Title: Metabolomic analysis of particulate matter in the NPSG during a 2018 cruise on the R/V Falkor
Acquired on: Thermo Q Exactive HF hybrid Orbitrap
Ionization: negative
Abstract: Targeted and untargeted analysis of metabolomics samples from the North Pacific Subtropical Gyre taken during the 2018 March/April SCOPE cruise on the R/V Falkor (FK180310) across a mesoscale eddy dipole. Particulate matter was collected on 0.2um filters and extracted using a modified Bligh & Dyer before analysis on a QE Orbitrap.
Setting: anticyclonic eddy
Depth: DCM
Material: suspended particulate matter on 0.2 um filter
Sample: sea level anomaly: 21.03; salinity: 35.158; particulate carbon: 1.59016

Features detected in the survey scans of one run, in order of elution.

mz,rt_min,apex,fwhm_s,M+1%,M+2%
112.998,19.58,1.3e5,17,-,-
179.057,19.58,1.2e5,7,-,-
174.067,19.58,1.2e5,14,-,-
60.957,19.60,2.8e5,52,-,-
280.906,19.60,1.6e5,11,-,-
348.870,19.60,1.3e5,13,-,-
108.056,19.60,1.2e5,12,-,-
204.089,19.60,1.2e5,5,-,-
111.044,19.61,8.2e4,9,-,-
165.077,19.63,1.1e5,10,-,-
112.039,19.63,1.0e5,9,-,-
227.329,19.64,2.1e5,17,-,-
135.030,19.64,1.3e5,28,-,-
140.046,19.67,1.9e5,30,-,-
72.008,19.67,1.3e5,56,-,-
103.039,19.67,1.2e5,27,-,-
87.019,19.67,9.9e4,6,-,-
104.024,19.67,9.4e4,8,-,-
60.870,19.69,5.0e5,11,-,-
61.004,19.69,1.7e5,15,-,-
98.035,19.69,1.3e5,29,-,-
187.097,19.69,1.0e5,12,-,-
96.056,19.70,1.7e5,52,-,-
228.089,19.70,1.5e5,17,-,-
178.061,19.70,1.4e5,13,-,-
61.010,19.74,1.6e5,7,-,-
61.017,19.75,5.2e5,6,-,-
191.093,19.75,1.3e5,13,-,-
116.927,19.75,1.1e5,8,-,-
200.057,19.75,1.1e5,17,-,-
60.975,19.77,2.1e5,10,-,-
155.071,19.77,1.4e5,7,-,-
100.003,19.77,1.3e5,11,-,-
184.062,19.78,1.4e5,13,-,-
256.911,19.78,1.0e5,9,-,-
108.019,19.80,4.9e5,5,-,-
172.976,19.80,3.0e5,95,-,-
120.019,19.80,1.9e5,17,-,-
127.050,19.80,1.8e5,19,-,-
84.008,19.80,1.7e5,127,-,-
132.019,19.80,1.2e5,13,-,-
95.979,19.80,1.2e5,9,-,-
76.987,19.80,1.1e5,9,-,-
147.030,19.80,8.7e4,7,-,-
98.024,19.81,4.7e5,71,-,-
60.016,19.81,1.3e5,16,-,-
117.055,19.81,1.2e5,10,-,-
184.937,19.81,8.6e4,8,-,-
128.034,19.83,1.6e5,15,-,-
188.954,19.83,1.4e5,37,-,-
138.019,19.83,1.2e5,20,-,-
116.933,19.83,8.8e4,4,-,-
60.974,19.84,1.5e5,20,-,-
72.008,19.84,1.3e5,13,-,-
60.978,19.84,1.3e5,11,-,-
142.962,19.86,3.4e5,24,-,-
61.009,19.86,1.9e5,56,-,-
259.920,19.86,1.6e5,18,-,-
238.949,19.87,2.1e5,39,-,-
125.899,19.87,1.7e5,28,-,-
277.130,19.87,1.1e5,16,-,-
214.933,19.87,1.1e5,15,-,-
171.067,19.90,6.1e5,7,-,-
133.051,19.90,6.0e5,7,-,-
90.009,19.90,5.9e5,7,-,-
159.067,19.90,5.8e5,8,-,-
162.067,19.90,5.4e5,6,-,-
124.051,19.90,5.0e5,7,-,-
121.040,19.90,4.9e5,12,-,-
123.055,19.90,4.8e5,9,-,-
93.008,19.90,4.8e5,6,-,-
149.046,19.90,4.8e5,6,-,-
119.024,19.90,4.7e5,5,-,-
125.035,19.90,4.6e5,9,-,-
189.078,19.90,4.2e5,7,-,-
160.051,19.90,3.8e5,8,-,-
173.046,19.90,3.5e5,8,-,-
138.066,19.90,3.4e5,6,-,-
116.024,19.90,3.2e5,7,-,-
164.046,19.90,3.1e5,6,-,-
146.035,19.90,3.0e5,6,-,-
202.073,19.90,2.5e5,8,-,-
161.046,19.90,2.4e5,7,-,-
216.089,19.90,2.3e5,36,-,-
173.082,19.90,2.3e5,12,-,-
190.073,19.90,2.3e5,7,-,-
203.093,19.90,2.3e5,25,-,-
139.050,19.90,2.2e5,10,-,-
174.067,19.90,2.2e5,3,-,-
198.078,19.90,2.0e5,7,-,-
228.089,19.90,2.0e5,5,-,-
160.062,19.90,1.8e5,26,-,-
138.030,19.90,1.8e5,28,-,-
178.061,19.90,1.8e5,6,-,-
165.077,19.90,1.7e5,11,-,-
193.073,19.90,1.6e5,13,-,-
191.057,19.90,1.6e5,27,-,-
108.056,19.90,1.5e5,19,-,-
183.067,19.90,1.5e5,7,-,-
162.030,19.90,1.2e5,8,-,-
188.057,19.90,1.2e5,4,-,-
162.078,19.90,1.2e5,6,-,-
537.821,19.90,1.0e5,5,-,-
187.062,19.92,3.6e5,6,-,-
177.077,19.92,3.1e5,7,-,-
114.985,19.92,2.9e5,17,-,-
184.062,19.92,1.8e5,5,-,-
304.921,19.92,1.3e5,6,-,-
215.093,19.92,1.1e5,13,-,-
200.094,19.92,1.1e5,19,-,-
60.947,19.93,3.4e5,54,-,-
280.906,19.93,1.5e5,17,-,-
66.009,19.95,5.4e5,7,-,-
144.056,19.95,3.0e5,8,-,-
146.072,19.95,2.8e5,8,-,-
166.061,19.95,2.7e5,7,-,-
123.019,19.95,2.5e5,11,-,-
94.029,19.95,2.4e5,10,-,-
134.071,19.95,2.0e5,13,-,-
67.029,19.95,1.8e5,9,-,-
210.078,19.95,1.7e5,4,-,-
94.003,19.95,1.6e5,5,-,-
95.979,19.95,9.1e4,6,-,-
61.027,19.96,2.4e5,17,-,-
142.980,19.96,1.2e5,11,-,-
112.039,19.96,8.5e4,7,-,-
196.935,19.98,3.9e5,23,-,-
115.002,19.98,1.2e5,4,-,-
239.923,19.99,1.4e5,12,-,-
187.097,19.99,9.1e4,12,-,-
208.953,20.01,3.1e5,25,-,-
206.937,20.01,2.5e5,14,-,-
251.919,20.01,1.9e5,23,-,-
60.979,20.01,1.4e5,5,-,-
108.039,20.04,1.6e5,68,-,-
107.037,20.07,1.3e5,6,-,-
247.931,20.08,4.9e5,28,-,-
345.888,20.08,2.1e5,12,-,-
590.803,20.10,4.0e5,5,-,-
61.036,20.10,2.7e5,14,-,-
484.835,20.10,2.4e5,14,-,-
333.880,20.10,1.9e5,10,-,-
108.006,20.10,1.6e5,9,-,-
171.960,20.10,1.4e5,5,-,-
76.958,20.11,2.3e5,42,-,-
220.950,20.11,1.8e5,28,-,-
228.089,20.11,1.2e5,6,-,-
304.404,20.13,5.3e5,27,-,-
500.816,20.13,3.6e5,29,-,-
238.913,20.13,3.0e5,9,-,-
182.923,20.14,5.6e5,33,-,-
434.844,20.14,5.3e5,45,-,-
343.897,20.14,1.7e5,11,-,-
60.016,20.14,1.6e5,23,-,-
81.014,20.14,1.4e5,7,-,-
158.007,20.14,1.1e5,11,-,-
304.902,20.16,4.4e5,5,-,-
140.933,20.16,3.1e5,35,-,-
292.905,20.16,2.9e5,12,-,-
239.929,20.16,2.7e5,23,-,-
443.853,20.16,1.8e5,10,-,-
498.819,20.16,1.6e5,6,-,-
458.859,20.19,5.5e5,41,-,-
696.771,20.19,2.6e5,9,-,-
398.870,20.19,2.5e5,19,-,-
123.019,20.19,2.1e5,6,-,-
274.926,20.19,1.9e5,16,-,-
158.943,20.19,1.7e5,14,-,-
84.008,20.19,1.5e5,4,-,-
331.000,20.19,1.4e5,46,-,-
337.390,20.20,6.8e5,38,-,-
122.035,20.20,5.5e5,6,-,-
61.027,20.20,3.5e5,18,-,-
313.903,20.20,3.5e5,24,-,-
248.927,20.22,4.9e5,37,-,-
451.852,20.22,2.3e5,8,-,-
287.924,20.23,2.3e5,23,-,-
69.008,20.23,2.0e5,6,-,-
96.055,20.23,1.5e5,13,-,-
110.024,20.23,1.4e5,12,-,-
138.030,20.23,1.3e5,4,-,-
606.781,20.25,2.3e5,18,-,-
61.009,20.25,2.1e5,32,-,-
201.077,20.25,1.7e5,13,-,-
216.089,20.25,1.7e5,4,-,-
110.043,20.25,1.3e5,9,-,-
398.362,20.26,1.3e5,6,-,-
459.860,20.26,1.2e5,5,-,-
390.870,20.28,3.8e5,6,-,-
164.977,20.28,2.2e5,17,-,-
580.313,20.28,1.8e5,6,-,-
251.421,20.29,3.5e5,13,-,-
220.918,20.31,5.3e5,43,-,-
380.889,20.31,2.2e5,31,-,-
569.813,20.31,1.9e5,5,-,-
736.796,20.31,1.4e5,5,-,-
529.831,20.31,1.4e5,6,-,-
115.075,20.32,4.3e5,59,-,-
248.895,20.32,3.5e5,44,-,-
674.797,20.32,3.0e5,5,-,-
